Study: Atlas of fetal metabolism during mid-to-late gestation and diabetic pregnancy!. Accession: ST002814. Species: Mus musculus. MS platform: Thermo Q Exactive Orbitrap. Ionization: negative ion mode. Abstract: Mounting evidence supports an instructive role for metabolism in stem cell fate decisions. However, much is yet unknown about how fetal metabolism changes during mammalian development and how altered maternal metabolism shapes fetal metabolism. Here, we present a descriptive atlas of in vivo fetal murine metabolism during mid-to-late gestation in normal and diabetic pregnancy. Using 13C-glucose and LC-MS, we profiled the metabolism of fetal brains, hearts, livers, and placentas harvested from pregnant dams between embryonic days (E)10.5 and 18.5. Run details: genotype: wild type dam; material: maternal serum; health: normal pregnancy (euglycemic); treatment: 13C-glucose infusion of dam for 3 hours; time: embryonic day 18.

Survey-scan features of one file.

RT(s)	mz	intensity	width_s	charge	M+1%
1374	406.9005	1.4e5	258	1	24
1374	297.1517	1.1e5	20	1	16
1374	292.1907	9.3e4	16	1	21
1374	221.1533	5.6e4	16	-	-
1374	269.2476	5.5e4	20	-	-
1374	194.9386	4.5e4	58	-	-
1374	264.1594	4.3e4	20	-	-
1374	265.1469	3.8e4	20	-	-
1374	235.1325	2.9e4	13	-	-
1374	253.1434	2.6e4	16	-	-
1374	305.2144	2.6e4	13	-	-
1374	291.1990	2.3e4	13	-	-
1374	207.1375	2.0e4	16	-	-
1374	277.1832	1.9e4	13	-	-
1374	299.2579	1.6e4	13	-	-
1374	207.0106	1.5e4	16	-	-
1377	189.1301	7.8e4	16	-	-
1377	173.9560	6.2e4	48	-	-
1377	490.8718	5.1e4	17	-	-
1377	492.8693	4.5e4	13	-	-
1377	276.1956	4.1e4	16	-	-
1377	226.1797	2.2e4	27	-	-
1377	488.8751	2.2e4	20	-	-
1377	160.0750	2.1e4	17	-	-
1377	195.1013	2.0e4	17	-	-
1377	361.2584	1.8e4	13	-	-
1377	236.1644	1.8e4	17	-	-
1381	94.9914	3.6e5	34	-	-
1381	235.1802	1.0e5	20	1	19
1381	154.9456	6.2e4	58	-	-
1381	184.9880	3.5e4	48	-	-
1381	247.1804	2.6e4	20	-	-
1381	133.0641	2.5e4	20	-	-
1381	248.1644	2.2e4	17	-	-
1384	172.9564	5.7e5	30	-	-
1384	232.9234	6.5e4	51	-	-
1384	205.1583	6.3e4	20	-	-
1384	233.1897	4.5e4	17	-	-
1384	174.9531	3.9e4	51	-	-
1384	278.1862	2.8e4	17	-	-
1384	484.8774	2.7e4	31	-	-
1384	167.1174	2.3e4	27	-	-
1384	174.9455	1.8e4	297	-	-
1384	310.9008	1.8e4	44	-	-
1384	167.0808	1.4e4	59	-	-
1387	101.0592	4.1e5	65	-	-
1387	191.0182	2.6e5	41	1	21
1387	182.9557	9.5e4	260	-	-
1387	194.9044	6.1e4	41	-	-
1387	248.9721	4.0e4	20	-	-
1387	184.8943	3.0e4	21	-	-
1387	163.1111	2.5e4	17	-	-
1387	208.9333	2.4e4	34	-	-
1387	219.1392	1.6e4	24	-	-
1391	182.9541	9.0e4	249	-	-
1391	235.9523	4.7e4	41	-	-
1391	94.9687	3.1e4	59	-	-
1391	95.0041	2.4e4	39	-	-
1391	94.9551	2.2e4	48	-	-
1391	94.9758	1.9e4	170	-	-
1391	329.0288	1.8e4	28	-	-
1391	272.8821	1.6e4	42	-	-
1391	164.0098	1.5e4	53	-	-
1394	183.0292	9.6e4	27	-	-
1394	120.0438	3.7e4	31	-	-
1394	185.0266	3.6e4	66	-	-
1394	182.9817	1.4e4	58	-	-
1398	411.0879	6.5e4	70	1	20
1398	343.0618	4.8e4	59	-	-
1398	182.9301	3.5e4	53	-	-
1398	127.9465	1.4e4	53	-	-
1405	76.9684	1.4e5	62	-	-
1405	182.9870	8.8e4	41	-	-
1405	291.0822	2.7e4	57	-	-
1405	414.8737	1.4e4	81	-	-
1408	336.8969	9.5e4	184	-	-
1408	169.0855	1.5e4	72	-	-
1412	182.9289	4.4e4	28	-	-
1412	96.9832	2.5e4	187	-	-
1412	94.9821	1.9e4	92	-	-
1415	182.8961	1.1e5	29	-	-
1415	335.9006	2.7e4	142	-	-
1419	135.9434	1.9e5	153	1	4
1419	184.9356	2.2e4	25	-	-
1423	101.0591	4.4e5	32	-	-
1423	182.9354	1.1e5	63	-	-
1423	182.9873	1.0e5	14	-	-
1423	183.0261	8.1e4	22	-	-
1423	114.9346	6.1e4	93	-	-
1423	182.9411	1.6e4	73	-	-
1426	343.9931	9.2e4	104	-	-
1426	94.9542	3.2e4	75	-	-
1430	94.9887	2.8e4	50	-	-
1430	337.8967	2.3e4	142	-	-
1433	182.9379	7.2e4	18	-	-
1433	116.9328	3.0e4	79	-	-
1433	344.0041	3.0e4	104	-	-
1433	171.4975	2.1e4	79	-	-
1437	184.9861	3.7e4	54	-	-
1437	167.0520	1.4e4	25	-	-
1441	182.9303	3.5e4	15	-	-
1444	94.9686	3.1e4	15	-	-
1444	440.8703	2.3e4	178	-	-
1455	182.9870	9.3e4	40	-	-
1455	184.9318	3.6e4	43	-	-
1455	94.9690	2.9e4	50	-	-
1455	182.9811	2.3e4	72	-	-
1455	169.0856	1.5e4	104	-	-
1466	485.2802	3.0e5	11	-	-
1466	182.8976	9.9e4	58	-	-
1469	101.0591	4.5e5	47	-	-
1469	183.0275	1.3e5	72	-	-
1469	184.9665	6.0e4	68	-	-
1469	185.0257	4.5e4	72	-	-
1469	95.0032	3.0e4	68	-	-
1469	184.8951	2.1e4	39	-	-
1469	166.1088	2.0e4	104	-	-
1469	94.9552	1.6e4	29	-	-
1469	167.0521	1.5e4	36	-	-
1469	94.9822	1.5e4	139	-	-
1473	182.9971	3.0e4	29	-	-
1484	380.9038	3.6e4	210	1	28
1484	182.9784	3.1e4	43	-	-
1484	166.0775	1.8e4	39	-	-
1491	182.9353	1.1e5	14	-	-
1491	182.9867	9.3e4	25	-	-
1491	94.9692	2.6e4	71	-	-
1494	166.0451	1.5e4	125	-	-
1501	184.9868	3.9e4	134	-	-
1505	183.0310	4.2e4	25	-	-
1509	79.9554	2.1e4	165	-	-
1516	182.9455	2.9e4	29	-	-
1519	184.9664	6.5e4	54	-	-
1519	182.9964	3.7e4	25	-	-
1519	184.9844	2.3e4	25	-	-
1519	167.0520	1.6e4	47	-	-
1523	184.9344	3.1e4	96	-	-
1534	182.9931	5.3e4	35	-	-
1537	94.9913	3.3e4	49	-	-
1544	182.9293	3.6e4	28	-	-
1551	166.0754	2.4e4	77	-	-
1555	95.0042	1.6e4	59	-	-
1558	183.0291	1.0e5	21	-	-
1572	183.0262	7.4e4	32	-	-
1572	185.0245	2.4e4	24	-	-
1576	165.9973	1.6e4	52	-	-
1580	182.9296	5.3e4	42	-	-
1580	167.0521	1.8e4	60	-	-
1580	166.0597	1.6e4	63	-	-
1580	169.0856	1.5e4	56	-	-
1583	79.9554	2.6e4	98	-	-
1597	182.8959	1.1e5	42	-	-
1600	182.9456	3.5e4	28	-	-
1600	167.0519	1.8e4	21	-	-
1604	182.9783	3.6e4	28	-	-
1604	94.9913	2.5e4	38	-	-
1607	182.9735	3.8e4	616	-	-
1607	182.9807	3.5e4	31	-	-
1611	183.0284	1.2e5	59	-	-
1611	169.0855	1.7e4	28	-	-
1614	167.0517	2.2e4	24	-	-
1628	184.9876	3.7e4	48	-	-
1632	182.9342	1.1e5	17	-	-
1632	184.9299	2.6e4	21	-	-
1632	166.0271	1.6e4	17	-	-
1659	182.9558	9.0e4	94	-	-
